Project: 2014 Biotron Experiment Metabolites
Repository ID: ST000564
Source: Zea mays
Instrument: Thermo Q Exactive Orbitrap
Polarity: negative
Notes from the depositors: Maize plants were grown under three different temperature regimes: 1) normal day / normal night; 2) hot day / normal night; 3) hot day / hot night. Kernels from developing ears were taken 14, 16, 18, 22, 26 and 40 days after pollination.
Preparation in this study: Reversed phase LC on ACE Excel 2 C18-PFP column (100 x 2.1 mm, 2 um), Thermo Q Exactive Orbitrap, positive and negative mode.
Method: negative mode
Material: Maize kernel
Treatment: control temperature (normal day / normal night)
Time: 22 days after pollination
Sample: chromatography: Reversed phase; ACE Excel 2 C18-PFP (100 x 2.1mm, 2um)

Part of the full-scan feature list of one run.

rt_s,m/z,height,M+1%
42,470.8223,3.5e4,-
42,460.7733,3.2e4,-
43,294.8667,2.1e5,-
43,516.8177,1.6e5,-
43,342.8778,1.5e5,-
43,746.7085,1.5e5,28
43,432.8564,1.3e5,-
43,600.7770,1.1e5,-
43,510.8002,1.0e5,-
43,684.7403,7.3e4,-
43,830.6718,7.0e4,-
43,832.6680,6.5e4,-
43,256.9104,5.4e4,-
43,332.8579,5.1e4,-
43,914.6319,4.6e4,-
43,422.8171,4.4e4,-
43,530.7766,4.1e4,-
43,518.8162,4.0e4,-
43,594.7618,3.9e4,-
43,854.6624,3.8e4,-
43,428.8378,3.5e4,-
43,800.6509,3.1e5,18
43,700.7141,2.9e5,12
43,378.8280,2.1e5,-
43,784.6756,2.0e5,20
43,338.9881,1.6e5,-
43,868.6388,1.5e5,16
43,886.6087,1.3e5,-
43,968.5710,1.1e5,-
43,472.8412,9.3e4,-
43,388.7968,8.7e4,-
43,720.6845,7.2e4,-
43,546.7517,6.6e4,-
43,768.7031,6.6e4,-
43,248.8960,5.8e4,-
43,954.5978,5.6e4,-
43,804.6469,5.4e4,-
43,648.8679,5.2e4,-
43,338.8559,4.8e4,-
43,888.6072,4.5e4,-
43,396.9814,4.5e4,-
43,852.6654,4.4e4,-
43,788.6715,3.9e4,-
43,620.7493,3.7e4,-
43,686.7383,3.7e4,-
43,678.7231,3.7e4,-
43,434.8553,3.6e4,-
43,666.7431,3.2e4,-
43,386.7996,2.5e5,-
43,884.6109,1.6e5,-
43,304.8366,1.4e5,-
43,286.8645,1.4e5,-
43,552.7632,1.1e5,-
43,468.8010,1.1e5,-
43,462.7894,1.0e5,-
43,218.8769,1.0e5,-
43,164.9471,8.8e4,-
43,370.8253,8.5e4,-
43,970.5696,7.0e4,-
43,636.7243,6.9e4,-
43,340.8718,6.5e4,-
43,952.5978,5.9e4,-
43,376.9444,4.8e4,-
43,564.9040,4.5e4,-
43,480.9438,4.3e4,-
43,630.7104,4.0e4,-
43,536.7885,3.7e4,-
43,144.9544,3.5e4,-
44,229.0592,2.7e5,-
44,384.8390,1.3e5,-
44,300.8782,1.1e5,-
44,808.6112,5.9e4,-
44,892.5701,5.6e4,-
44,182.9200,4.1e4,-
44,132.9619,3.9e4,-
44,313.0206,3.4e4,-
44,426.9448,3.2e5,-
44,638.6938,2.7e5,-
44,722.6539,2.1e5,-
44,640.6923,1.8e5,-
44,622.7200,1.4e5,-
44,724.6528,1.1e5,-
44,806.6146,1.0e5,-
44,510.9067,9.7e4,-
44,632.8241,9.3e4,-
44,354.8100,8.4e4,-
44,706.6800,7.5e4,-
44,790.6390,6.3e4,-
44,716.7844,6.0e4,-
44,428.9423,5.3e4,-
44,890.5748,4.8e4,-
44,550.8585,4.8e4,-
44,440.0473,4.2e4,-
44,522.7831,4.1e4,-
44,410.9708,3.9e4,-
44,430.7985,3.9e4,-
44,708.6747,3.4e4,-
44,370.8352,3.8e5,-
44,432.8155,3.4e5,-
44,286.8735,3.2e5,-
